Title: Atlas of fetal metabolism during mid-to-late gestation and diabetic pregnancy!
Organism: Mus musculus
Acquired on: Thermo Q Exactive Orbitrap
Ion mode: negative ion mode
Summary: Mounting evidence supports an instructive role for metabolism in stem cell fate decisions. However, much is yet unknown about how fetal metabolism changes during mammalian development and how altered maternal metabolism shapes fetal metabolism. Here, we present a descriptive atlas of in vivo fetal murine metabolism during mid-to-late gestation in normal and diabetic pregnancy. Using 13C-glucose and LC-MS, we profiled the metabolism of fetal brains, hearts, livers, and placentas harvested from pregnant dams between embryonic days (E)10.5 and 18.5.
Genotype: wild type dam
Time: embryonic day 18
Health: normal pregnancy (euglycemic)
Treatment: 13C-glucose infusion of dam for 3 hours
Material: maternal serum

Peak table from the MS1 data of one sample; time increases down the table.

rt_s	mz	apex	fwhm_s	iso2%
501	239.058	4.4e4	90	-
501	485.064	3.8e4	12	-
501	174.015	3.4e4	15	-
501	218.029	3.0e4	25	-
501	684.038	2.5e4	12	-
501	195.032	2.2e4	25	-
504	173.008	4.8e5	19	9
504	229.010	3.5e5	16	-
504	363.032	2.0e5	13	-
504	294.992	1.6e5	29	-
504	381.042	1.5e5	13	-
504	190.016	1.5e5	22	-
504	255.046	1.4e5	22	-
504	428.967	1.0e5	58	-
504	369.981	7.7e4	16	-
504	662.059	6.5e4	19	-
504	80.973	5.7e4	16	-
504	277.113	5.5e4	13	-
504	505.078	5.3e4	31	-
504	312.007	5.1e4	29	-
504	365.035	5.1e4	16	-
504	663.057	5.0e4	19	-
504	182.973	3.9e4	42	-
504	285.988	3.0e4	22	-
504	147.035	2.9e4	25	-
504	129.022	2.3e4	12	-
504	158.125	1.9e4	84	-
504	533.133	1.6e4	16	-
507	426.020	3.0e5	16	-
507	173.994	2.6e5	16	-
507	112.039	2.0e5	22	-
507	372.969	1.8e5	29	-
507	368.983	1.1e5	16	-
507	255.059	8.4e4	19	-
507	260.022	8.1e4	22	-
507	191.088	6.7e4	25	-
507	337.040	6.0e4	25	-
507	425.103	5.8e4	16	-
507	191.027	5.4e4	22	-
507	661.060	5.2e4	19	-
507	217.014	4.1e4	31	-
507	115.049	4.0e4	12	-
507	293.996	4.0e4	29	-
507	152.045	3.8e4	31	-
507	678.036	3.7e4	16	-
507	163.029	3.3e4	52	-
507	370.978	3.2e4	13	-
507	203.066	2.9e4	13	-
507	129.013	2.9e4	22	-
507	450.946	2.7e4	25	-
507	408.990	2.5e4	19	-
507	325.183	2.0e4	74	-
507	257.044	1.9e4	13	-
507	111.018	1.8e4	77	-
510	87.007	4.5e5	29	-
510	111.007	3.6e5	29	-
510	165.039	2.2e5	32	-
510	85.028	2.0e5	32	-
510	313.003	1.8e5	29	-
510	99.007	1.3e5	32	-
510	194.028	1.0e5	29	-
510	122.023	8.8e4	22	-
510	389.983	7.1e4	25	-
510	409.041	6.4e4	16	-
510	427.051	6.3e4	16	-
510	83.012	6.1e4	32	-
510	147.008	5.6e4	32	-
510	197.038	5.1e4	25	-
510	147.075	5.1e4	25	-
510	355.050	5.1e4	22	-
510	130.997	4.5e4	29	-
510	212.039	4.5e4	25	-
510	468.957	4.4e4	29	-
510	404.065	4.3e4	16	-
510	147.022	4.2e4	22	-
510	371.973	3.9e4	29	-
510	208.045	2.8e4	29	-
510	289.994	2.5e4	12	-
510	215.049	2.4e4	19	-
510	134.035	2.3e4	29	-
510	163.060	1.8e4	59	-
513	166.013	3.0e5	16	-
513	390.980	2.4e5	29	-
513	135.028	1.9e5	46	-
513	260.998	1.8e5	16	-
513	120.011	1.2e5	19	-
513	191.046	8.1e4	22	-
513	182.938	7.9e4	32	-
513	553.074	7.0e4	16	-
513	258.037	6.9e4	16	-
513	190.949	6.5e4	19	-
513	569.052	5.1e4	13	-
513	232.009	4.7e4	13	-
513	190.991	4.6e4	23	-
513	168.048	4.3e4	90	-
513	293.012	4.3e4	23	-
513	129.033	4.0e4	22	-
513	175.023	3.5e4	39	-
513	192.017	3.4e4	13	-
513	171.101	3.2e4	90	-
513	184.892	3.2e4	87	-
513	128.979	3.1e4	26	-
513	151.983	3.0e4	13	-
513	209.019	2.6e4	13	-
513	184.935	2.6e4	25	-
513	94.954	2.5e4	71	-
513	249.148	2.1e4	80	-
513	209.039	2.1e4	22	-
516	364.983	1.3e5	26	-
516	253.049	1.0e5	16	-
516	182.954	9.3e4	77	-
516	182.956	8.9e4	49	-
516	168.989	8.8e4	16	-
516	545.173	8.8e4	23	-
516	563.184	7.9e4	23	-
516	327.067	7.7e4	52	-
516	183.030	7.4e4	10	-
516	152.979	7.4e4	26	-
516	147.047	7.0e4	16	-
516	361.016	5.9e4	16	-
516	229.092	5.9e4	23	-
516	213.000	5.6e4	26	-
516	147.024	4.3e4	13	-
516	171.040	4.2e4	16	-
516	521.055	4.1e4	29	-
516	300.990	3.4e4	13	-
516	184.989	3.4e4	29	-
516	143.070	3.3e4	87	-
516	184.951	3.2e4	35	-
516	129.991	3.1e4	16	-
516	192.971	2.9e4	13	-
516	184.071	2.7e4	23	-
516	123.047	2.6e4	29	-
516	343.044	2.3e4	29	-
516	149.053	2.1e4	13	-
516	339.055	2.1e4	20	-
516	189.050	1.9e4	16	-
516	161.008	1.7e4	23	-
516	197.956	1.6e4	26	-
516	94.976	1.5e4	26	-
520	185.075	3.0e5	23	-
520	382.994	1.3e5	29	-
520	352.144	1.1e5	26	-
520	260.992	8.7e4	13	-
520	103.997	7.9e4	87	-
520	251.002	6.2e4	16	-
520	335.137	4.7e4	29	-
520	328.980	4.6e4	13	-
520	667.206	3.8e4	20	-
520	442.960	2.8e4	23	-
520	284.973	2.6e4	13	-
520	683.184	2.3e4	16	-
520	757.999	2.1e4	20	-
520	138.940	2.1e4	17	-
520	540.116	1.9e4	17	-
520	460.971	1.8e4	14	-
520	230.985	1.6e4	40	-
523	375.130	1.0e5	20	-
523	122.966	9.2e4	23	-
523	307.150	8.0e4	20	-
523	467.956	6.8e4	26	-
523	198.953	6.3e4	36	-
523	116.958	5.5e4	55	-
523	184.966	5.4e4	23	-
523	399.022	4.9e4	23	-
523	375.025	4.6e4	20	-
523	206.045	4.5e4	17	-
523	258.920	4.4e4	20	-
523	336.897	4.3e4	14	-
523	276.931	4.2e4	23	-
523	188.938	3.9e4	17	-
523	251.074	3.5e4	17	-
523	406.900	3.4e4	14	-
523	243.026	2.9e4	17	-
523	134.971	2.5e4	14	-
523	328.924	2.5e4	14	-
523	204.912	2.0e4	14	-
523	72.968	1.6e4	17	-
523	250.947	1.6e4	14	-
526	100.984	3.0e5	96	-
526	398.128	2.9e5	17	-
526	172.956	2.0e5	20	-
526	239.033	1.1e5	13	-
526	182.898	1.0e5	61	-
526	116.034	7.6e4	52	-
526	431.020	5.0e4	17	-
526	259.012	4.3e4	26	-
526	144.974	4.2e4	84	-
526	250.035	3.8e4	17	-
526	391.002	3.4e4	14	-
526	94.991	3.1e4	68	-
526	166.956	3.0e4	17	-
526	420.112	3.0e4	17	-
526	310.999	3.0e4	23	-
526	140.976	2.9e4	17	-
526	182.947	2.9e4	33	-
526	649.091	2.9e4	14	-
526	298.912	2.8e4	17	-
526	154.946	2.4e4	17	-
526	742.023	2.2e4	14	-
526	184.968	1.9e4	17	-
526	220.935	1.9e4	14	-
530	229.010	1.5e5	24	-
530	148.023	1.0e5	17	-
530	260.088	7.0e4	17	-
530	385.061	3.6e4	20	-
530	200.002	1.8e4	55	-
530	114.956	1.6e4	42	-
533	174.945	3.7e5	45	-
533	305.098	1.5e5	17	-
533	274.140	1.1e5	17	-
533	237.987	1.1e5	14	-
533	451.124	9.7e4	14	-
533	433.009	9.0e4	20	-
533	607.129	9.0e4	10	-
533	196.044	7.3e4	20	-
533	162.956	6.0e4	90	-
533	403.073	6.0e4	30	-
533	199.054	5.2e4	20	-
536	307.006	2.4e5	16	-
536	288.996	2.0e5	16	-
536	96.993	1.9e5	29	-
536	221.059	1.6e5	16	-
536	352.889	1.4e5	29	-
536	291.011	1.4e5	16	-
536	308.056	1.2e5	42	-
536	427.005	1.2e5	49	-
536	236.901	1.1e5	32	-
536	183.027	1.0e5	49	-
536	326.987	6.4e4	13	-
536	394.844	6.2e4	36	-
536	96.982	5.1e4	13	-
536	319.035	4.3e4	13	-
536	255.912	3.2e4	32	-
536	278.248	2.1e4	80	-
536	256.909	1.7e4	29	-
540	96.978	4.6e5	10	-
540	103.002	4.1e5	20	-
540	96.943	3.1e5	16	-
540	194.974	2.4e5	13	-
540	195.018	2.1e5	16	-
540	608.835	2.0e5	16	-
540	96.971	1.9e5	23	-
540	432.854	1.7e5	23	-
540	170.995	1.5e5	84	-
540	292.975	1.2e5	10	-
540	183.030	1.1e5	23	-
540	534.802	9.7e4	26	-
540	632.779	9.1e4	20	-
540	487.035	7.3e4	20	-
540	333.058	6.0e4	13	-
540	176.959	5.8e4	16	-
540	196.893	5.6e4	23	-
540	167.000	5.1e4	16	-
540	176.997	5.1e4	13	-
540	194.982	5.0e4	10	-
540	184.986	4.5e4	87	-
540	78.976	4.0e4	13	-
540	185.025	3.7e4	45	-
540	622.958	3.3e4	29	-
540	194.905	3.2e4	30	-
540	184.952	3.1e4	71	-
540	572.787	3.1e4	20	-
540	194.995	3.1e4	16	-
540	802.935	2.8e4	20	-
540	89.041	2.7e4	83	-
540	311.167	2.6e4	80	-
540	250.144	2.5e4	71	-
540	139.005	1.8e4	49	-
543	136.022	4.0e5	20	-
543	510.858	3.7e5	23	-
543	220.882	3.7e5	16	-
543	586.851	3.3e5	13	-
543	318.859	2.9e5	16	-
543	122.905	2.5e5	16	-
543	238.893	2.5e5	16	-
543	158.924	2.0e5	16	-
543	300.849	1.4e5	13	-
543	398.825	1.4e5	13	-
543	496.860	1.2e5	13	-
543	412.868	1.2e5	26	-
543	416.835	1.1e5	16	-
543	706.811	1.1e5	16	-
543	684.828	1.1e5	13	-
543	510.842	9.8e4	20	-
543	398.884	9.4e4	16	-
543	178.939	9.3e4	13	-
543	392.903	9.0e4	16	-
543	504.009	7.2e4	29	-
543	202.872	6.9e4	13	-
543	601.985	6.8e4	23	-
543	652.753	6.0e4	16	-
543	804.784	5.8e4	13	-
543	526.831	5.5e4	16	-
543	624.802	5.3e4	16	-
543	730.756	4.2e4	20	-
543	434.846	3.8e4	16	-
543	73.231	3.4e4	13	-
543	102.037	2.9e4	87	-
543	538.816	2.8e4	16	-
543	826.762	2.2e4	13	-
543	636.793	2.0e4	13	-
546	258.991	3.6e5	23	-
546	96.942	3.5e5	13	-
546	96.958	3.4e5	20	-
546	356.967	2.8e5	20	-
546	96.979	2.6e5	19	-
546	96.994	1.9e5	23	-
546	194.871	1.6e5	16	-
546	336.869	1.2e5	16	-
546	194.977	1.2e5	20	-
546	428.854	6.7e4	23	-
546	585.011	4.1e4	16	-
546	341.086	3.7e4	13	-
546	78.939	3.2e4	13	-
546	436.825	2.9e4	23	-
546	414.884	2.8e4	16	-
546	186.112	2.4e4	83	-
546	177.002	2.2e4	19	-
546	232.978	2.1e4	23	-
546	131.070	1.7e4	59	-
549	314.904	5.0e5	32	-
549	132.997	3.0e5	13	-
549	510.992	2.7e5	32	-
549	358.983	1.9e5	19	-
549	133.017	1.5e5	16	-
549	172.023	1.4e5	16	-
549	163.023	1.2e5	23	-
549	238.976	1.1e5	13	-
549	704.957	1.1e5	32	-
549	277.032	8.8e4	23	-
549	146.044	6.8e4	16	-
549	256.235	5.9e4	90	-
549	458.851	5.7e4	23	-
549	96.955	5.6e4	26	-
549	330.878	4.3e4	32	-
549	328.973	4.0e4	16	-
549	105.018	3.9e4	59	-
549	474.810	3.8e4	23	-
549	728.791	3.5e4	20	-
549	129.999	3.0e4	42	-
549	628.927	2.5e4	23	-
549	94.969	2.3e4	35	-
549	424.047	2.3e4	20	-
549	99.043	1.6e4	32	-
553	230.990	4.4e5	16	-
553	606.980	1.9e5	36	-
553	71.012	1.6e5	19	-
553	96.978	1.5e5	16	-
553	118.012	1.0e5	16	-
553	182.971	9.0e4	87	-
553	182.995	7.0e4	39	-
553	413.015	5.4e4	36	-
553	146.023	4.1e4	87	-
553	72.991	4.1e4	13	-
553	726.939	3.9e4	25	-
553	182.973	3.6e4	22	-
553	552.800	2.6e4	23	-
553	630.952	2.3e4	16	-
553	182.976	2.2e4	19	-
553	241.216	1.9e4	71	-
556	432.975	1.1e5	29	-
556	133.028	1.1e5	26	-
556	530.951	8.9e4	35	-
556	132.990	7.9e4	10	-
556	374.946	6.7e4	19	-
556	454.836	6.5e4	19	-
556	603.962	6.3e4	13	-
556	295.004	5.8e4	59	-
556	532.839	5.5e4	32	-
556	406.032	5.2e4	36	-
556	553.096	4.6e4	16	-
556	426.020	4.2e4	16	-
556	236.987	4.0e4	13	-
556	329.967	3.8e4	13	-
556	182.948	2.9e4	29	-
556	351.118	2.6e4	13	-
556	388.978	2.4e4	16	-
559	216.927	3.4e5	42	-
559	509.003	2.4e5	25	-
559	182.937	1.1e5	32	-
559	628.963	9.0e4	22	-
559	198.916	8.7e4	39	-
559	276.970	7.1e4	25	-
559	434.862	5.5e4	25	-
559	137.980	5.4e4	25	-
559	184.934	3.7e4	35	-
559	644.939	2.1e4	16	-
559	570.959	2.1e4	13	-
562	118.950	1.4e5	42	-
562	182.956	8.5e4	16	-
562	336.886	6.4e4	22	-
562	232.901	3.9e4	36	-
562	184.988	3.4e4	19	-
562	358.885	3.4e4	16	-
562	276.894	3.2e4	16	-
562	149.007	3.2e4	13	-
562	182.946	3.2e4	13	-
562	823.065	3.1e4	13	-
562	469.027	3.1e4	13	-
